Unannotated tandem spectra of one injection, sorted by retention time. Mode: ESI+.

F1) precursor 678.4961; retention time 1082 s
MAIN PEAKS (> 25 %) at m/z 537.438.
OTHER PEAKS (≤ 25 %) at m/z 535.459 536.579.

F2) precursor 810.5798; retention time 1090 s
MAIN PEAKS (> 25 %) at m/z 184.073 185.077 186.077.
OTHER PEAKS (≤ 25 %) at m/z 125.000 187.081.

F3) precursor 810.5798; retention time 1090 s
MAIN PEAKS (> 25 %) at m/z 183.965 184.958 185.941.

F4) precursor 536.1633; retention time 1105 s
MAIN PEAKS (> 25 %) at m/z 149.045 281.051 299.061 415.037.
OTHER PEAKS (≤ 25 %) at m/z 147.066 167.055 221.084 223.064 326.966 341.018 344.976 359.028.

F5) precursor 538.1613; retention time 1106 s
MAIN PEAKS (> 25 %) at m/z 149.045 281.051 282.051 283.048 299.061 301.059 417.034.
OTHER PEAKS (≤ 25 %) at m/z 147.065 150.044 151.041 167.055 221.084 223.066 300.062 328.962 341.017 343.015 344.976 346.974 361.025 415.036 416.036.

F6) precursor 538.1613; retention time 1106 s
MAIN PEAKS (> 25 %) at m/z 505.098 521.063.
OTHER PEAKS (≤ 25 %) at m/z 281.064 282.060 283.058.

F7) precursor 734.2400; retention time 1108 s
MAIN PEAKS (> 25 %) at m/z 183.964 685.119.
OTHER PEAKS (≤ 25 %) at m/z 184.971 236.981 238.981 684.503.

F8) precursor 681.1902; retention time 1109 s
MAIN PEAKS (> 25 %) at m/z 163.060 237.079.
OTHER PEAKS (≤ 25 %) at m/z 149.045 221.084 225.043 281.051 299.061 311.097 355.069.

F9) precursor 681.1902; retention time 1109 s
MAIN PEAKS (> 25 %) at m/z 236.994.
OTHER PEAKS (≤ 25 %) at m/z 163.041 207.016 311.030 385.020 429.073 459.053.

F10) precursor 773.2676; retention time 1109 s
MAIN PEAKS (> 25 %) at m/z 184.073.
OTHER PEAKS (≤ 25 %) at m/z 125.000 185.076 186.077.

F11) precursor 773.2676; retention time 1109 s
MAIN PEAKS (> 25 %) at m/z 184.060 713.421.
OTHER PEAKS (≤ 25 %) at m/z 185.068 336.278 388.304 389.377 631.584 714.478 755.557.

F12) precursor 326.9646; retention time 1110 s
MAIN PEAKS (> 25 %) at m/z 138.031 153.086 207.075 251.077 254.898 309.163.
OTHER PEAKS (≤ 25 %) at m/z 89.041 95.069 97.004 110.113 112.970 124.930 146.994 160.193 167.196 175.053 211.133 230.139 238.956 253.316 266.263 280.828.

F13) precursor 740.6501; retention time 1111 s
MAIN PEAKS (> 25 %) at m/z 184.052.
OTHER PEAKS (≤ 25 %) at m/z 185.041 186.110 710.715 722.647.

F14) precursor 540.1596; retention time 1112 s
MAIN PEAKS (> 25 %) at m/z 149.045 151.041 281.051 282.051 283.048 284.048 285.046 301.059 303.056 418.034 419.032.
OTHER PEAKS (≤ 25 %) at m/z 147.065 150.043 223.080 299.061 300.061 302.059 328.962 343.015 346.973 348.970 417.033.

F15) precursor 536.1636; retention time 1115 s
MAIN PEAKS (> 25 %) at m/z 149.045 281.051 299.061 415.037.
OTHER PEAKS (≤ 25 %) at m/z 147.065 167.055 221.084 223.064 326.965 341.017 344.976 359.028.

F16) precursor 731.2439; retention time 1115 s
MAIN PEAKS (> 25 %) at m/z 184.073 237.079.
OTHER PEAKS (≤ 25 %) at m/z 185.076 238.079.

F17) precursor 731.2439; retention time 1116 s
MAIN PEAKS (> 25 %) at m/z 184.051 682.136.
OTHER PEAKS (≤ 25 %) at m/z 185.021 237.133 238.082 681.015 712.673 713.622.

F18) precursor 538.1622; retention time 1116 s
MAIN PEAKS (> 25 %) at m/z 147.065 149.045 281.051 282.051 283.048 299.061 301.059 417.034.
OTHER PEAKS (≤ 25 %) at m/z 150.044 151.041 221.084 223.070 223.077 300.061 328.963 343.014 344.975 345.978 346.973 361.028 415.033 416.038.

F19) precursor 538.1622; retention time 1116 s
MAIN PEAKS (> 25 %) at m/z 505.029 520.978.
OTHER PEAKS (≤ 25 %) at m/z 280.969 281.975 283.003.

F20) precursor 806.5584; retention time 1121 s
MAIN PEAKS (> 25 %) at m/z 146.982 184.073 622.488 623.491 746.481 747.485.
OTHER PEAKS (≤ 25 %) at m/z 600.506 601.510 621.485 806.559.

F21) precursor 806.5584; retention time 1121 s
MAIN PEAKS (> 25 %) at m/z 746.459 747.322.
OTHER PEAKS (≤ 25 %) at m/z 622.443 623.426 745.654.

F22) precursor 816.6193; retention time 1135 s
MAIN PEAKS (> 25 %) at m/z 631.572 758.534.
OTHER PEAKS (≤ 25 %) at m/z 675.601 757.643 799.617.

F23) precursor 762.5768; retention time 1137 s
MAIN PEAKS (> 25 %) at m/z 184.073 185.077 186.077.
OTHER PEAKS (≤ 25 %) at m/z 187.081.

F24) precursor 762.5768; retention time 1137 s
MAIN PEAKS (> 25 %) at m/z 184.011 185.022 186.012.
OTHER PEAKS (≤ 25 %) at m/z 186.993.

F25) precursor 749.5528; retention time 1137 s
MAIN PEAKS (> 25 %) at m/z 184.188 390.341 391.372 620.884.
OTHER PEAKS (≤ 25 %) at m/z 360.273 462.128 714.426 731.594.

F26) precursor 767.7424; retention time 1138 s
MAIN PEAKS (> 25 %) at m/z 184.070.
OTHER PEAKS (≤ 25 %) at m/z 185.033 749.247 750.709.

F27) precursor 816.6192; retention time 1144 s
MAIN PEAKS (> 25 %) at m/z 758.505.
OTHER PEAKS (≤ 25 %) at m/z 184.087 504.042 631.563 675.454 676.334 757.455 799.623.

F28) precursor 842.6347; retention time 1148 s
MAIN PEAKS (> 25 %) at m/z 184.073 659.500.
OTHER PEAKS (≤ 25 %) at m/z 124.999 146.982 637.519 783.495.

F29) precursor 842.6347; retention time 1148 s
MAIN PEAKS (> 25 %) at m/z 783.457 784.548.
OTHER PEAKS (≤ 25 %) at m/z 184.126 659.457 782.784.

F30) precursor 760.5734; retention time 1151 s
MAIN PEAKS (> 25 %) at m/z 183.998 184.971.
OTHER PEAKS (≤ 25 %) at m/z 185.982.

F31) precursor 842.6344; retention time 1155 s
MAIN PEAKS (> 25 %) at m/z 146.982 659.500.
OTHER PEAKS (≤ 25 %) at m/z 184.073 637.518 783.494.

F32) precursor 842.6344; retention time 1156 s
MAIN PEAKS (> 25 %) at m/z 783.481.
OTHER PEAKS (≤ 25 %) at m/z 659.514 784.559.

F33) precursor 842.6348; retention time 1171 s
MAIN PEAKS (> 25 %) at m/z 184.073.
OTHER PEAKS (≤ 25 %) at m/z 146.982 637.562 659.529 783.518.

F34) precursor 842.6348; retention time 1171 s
MAIN PEAKS (> 25 %) at m/z 783.518 784.552.
OTHER PEAKS (≤ 25 %) at m/z 183.998 550.395 659.616 782.693.

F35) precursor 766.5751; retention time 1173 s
MAIN PEAKS (> 25 %) at m/z 184.021 625.506.
OTHER PEAKS (≤ 25 %) at m/z 526.318.

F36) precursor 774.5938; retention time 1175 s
MAIN PEAKS (> 25 %) at m/z 184.018 185.002.
OTHER PEAKS (≤ 25 %) at m/z 186.024 715.460.

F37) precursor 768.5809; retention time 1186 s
MAIN PEAKS (> 25 %) at m/z 183.983 627.470.
OTHER PEAKS (≤ 25 %) at m/z 185.000 185.981 527.246 585.405 626.502 709.396.

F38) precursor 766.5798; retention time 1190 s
MAIN PEAKS (> 25 %) at m/z 625.459.
OTHER PEAKS (≤ 25 %) at m/z 183.997 706.451 707.443.

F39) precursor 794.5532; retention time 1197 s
MAIN PEAKS (> 25 %) at m/z 184.025 735.460.
OTHER PEAKS (≤ 25 %) at m/z 611.499.

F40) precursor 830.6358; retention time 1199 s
MAIN PEAKS (> 25 %) at m/z 146.981 184.073 647.496 647.568.
OTHER PEAKS (≤ 25 %) at m/z 107.004 185.077 234.241 445.269 568.808 625.517 646.561.

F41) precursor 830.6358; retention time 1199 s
MAIN PEAKS (> 25 %) at m/z 771.478.
OTHER PEAKS (≤ 25 %) at m/z 183.969 504.335 647.489 770.795 772.605 790.606 794.623.

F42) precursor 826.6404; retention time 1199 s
MAIN PEAKS (> 25 %) at m/z 184.073.
OTHER PEAKS (≤ 25 %) at m/z 101.024 146.982 149.973 167.974 199.954 223.176 315.217 388.165 541.668 718.673.

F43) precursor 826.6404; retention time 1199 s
MAIN PEAKS (> 25 %) at m/z 767.482 768.505.
OTHER PEAKS (≤ 25 %) at m/z 184.036 457.299 462.266 464.311 465.468 520.209 543.275 544.229 641.463 643.437 741.554 766.747 780.611 790.346 791.577 794.488 795.631 808.526 809.354 817.687.

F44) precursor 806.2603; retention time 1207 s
MAIN PEAKS (> 25 %) at m/z 237.079 238.080 239.076.
OTHER PEAKS (≤ 25 %) at m/z 184.073 311.097.

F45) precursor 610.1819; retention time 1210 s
MAIN PEAKS (> 25 %) at m/z 221.084 355.070.
OTHER PEAKS (≤ 25 %) at m/z 147.066 149.045 239.095 266.999 281.051 285.010 299.061 400.984 415.037 418.995.

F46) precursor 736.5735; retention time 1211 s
MAIN PEAKS (> 25 %) at m/z 184.037 185.016.
OTHER PEAKS (≤ 25 %) at m/z 186.020.

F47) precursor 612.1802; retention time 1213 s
MAIN PEAKS (> 25 %) at m/z 221.084 355.069 356.070 357.067.
OTHER PEAKS (≤ 25 %) at m/z 147.065 149.045 222.084 223.080 239.094 266.998 268.995 281.051 282.051 283.048 285.009 286.009 287.006 299.061 301.059 401.984 402.982 417.034.

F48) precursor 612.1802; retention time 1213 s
MAIN PEAKS (> 25 %) at m/z 355.074 356.064 357.046.
OTHER PEAKS (≤ 25 %) at m/z 221.037 373.069 579.146 595.111.

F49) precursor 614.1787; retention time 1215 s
MAIN PEAKS (> 25 %) at m/z 223.080 356.069 357.067 358.067 359.065.
OTHER PEAKS (≤ 25 %) at m/z 149.045 151.041 221.084 222.084 268.996 281.050 282.052 283.048 285.009 286.010 287.006 301.058 355.069 402.983 403.982 404.980 419.032.

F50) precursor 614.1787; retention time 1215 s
MAIN PEAKS (> 25 %) at m/z 356.063 357.068 358.067 359.051.
OTHER PEAKS (≤ 25 %) at m/z 283.037 355.034 373.150 375.067 581.091 597.166.

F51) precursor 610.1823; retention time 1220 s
MAIN PEAKS (> 25 %) at m/z 221.084 355.070.
OTHER PEAKS (≤ 25 %) at m/z 147.065 149.045 239.095 266.999 281.051 285.010 299.061 400.984 415.036 418.995.

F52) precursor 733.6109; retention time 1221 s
MAIN PEAKS (> 25 %) at m/z 184.073 185.077.
OTHER PEAKS (≤ 25 %) at m/z 186.078.

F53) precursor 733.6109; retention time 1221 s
MAIN PEAKS (> 25 %) at m/z 184.022 184.995.
OTHER PEAKS (≤ 25 %) at m/z 186.077 715.529.

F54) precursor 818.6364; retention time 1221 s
MAIN PEAKS (> 25 %) at m/z 184.027 759.538 760.592.
OTHER PEAKS (≤ 25 %) at m/z 677.404 758.533 786.576.

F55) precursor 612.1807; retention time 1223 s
MAIN PEAKS (> 25 %) at m/z 149.045 221.084 285.010 287.007 355.069 356.070 357.067 402.982.
OTHER PEAKS (≤ 25 %) at m/z 147.065 222.085 223.081 239.094 266.999 268.996 281.051 283.049 286.010 299.061 301.059 400.983 417.033 420.990.

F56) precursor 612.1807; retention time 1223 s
MAIN PEAKS (> 25 %) at m/z 355.032 356.047 357.031.
OTHER PEAKS (≤ 25 %) at m/z 221.028 280.964 283.083 371.164 373.111 579.057 595.145.

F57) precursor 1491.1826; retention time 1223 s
MAIN PEAKS (> 25 %) at m/z 731.575 760.540 943.583.
OTHER PEAKS (≤ 25 %) at m/z 774.604.

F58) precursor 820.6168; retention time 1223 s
MAIN PEAKS (> 25 %) at m/z 184.044.
OTHER PEAKS (≤ 25 %) at m/z 761.511 762.727 782.561.

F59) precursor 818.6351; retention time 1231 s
MAIN PEAKS (> 25 %) at m/z 183.978 759.472 760.537.
OTHER PEAKS (≤ 25 %) at m/z 504.356 633.470 677.553 786.469.

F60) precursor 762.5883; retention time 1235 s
MAIN PEAKS (> 25 %) at m/z 184.039 185.013.
OTHER PEAKS (≤ 25 %) at m/z 186.027 378.243.

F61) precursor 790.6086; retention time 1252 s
MAIN PEAKS (> 25 %) at m/z 184.073 185.077 186.077.
OTHER PEAKS (≤ 25 %) at m/z 187.081.

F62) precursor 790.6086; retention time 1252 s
MAIN PEAKS (> 25 %) at m/z 183.996 185.001 185.990.
OTHER PEAKS (≤ 25 %) at m/z 186.962.

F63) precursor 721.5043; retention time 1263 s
MAIN PEAKS (> 25 %) at m/z 184.053.
OTHER PEAKS (≤ 25 %) at m/z 185.108 197.963 269.142 280.347 345.193 482.184 596.642 597.585 661.375 663.373 703.636 704.608 721.509.

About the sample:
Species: Homo sapiens
MS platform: LTQ Velos ETD
Sample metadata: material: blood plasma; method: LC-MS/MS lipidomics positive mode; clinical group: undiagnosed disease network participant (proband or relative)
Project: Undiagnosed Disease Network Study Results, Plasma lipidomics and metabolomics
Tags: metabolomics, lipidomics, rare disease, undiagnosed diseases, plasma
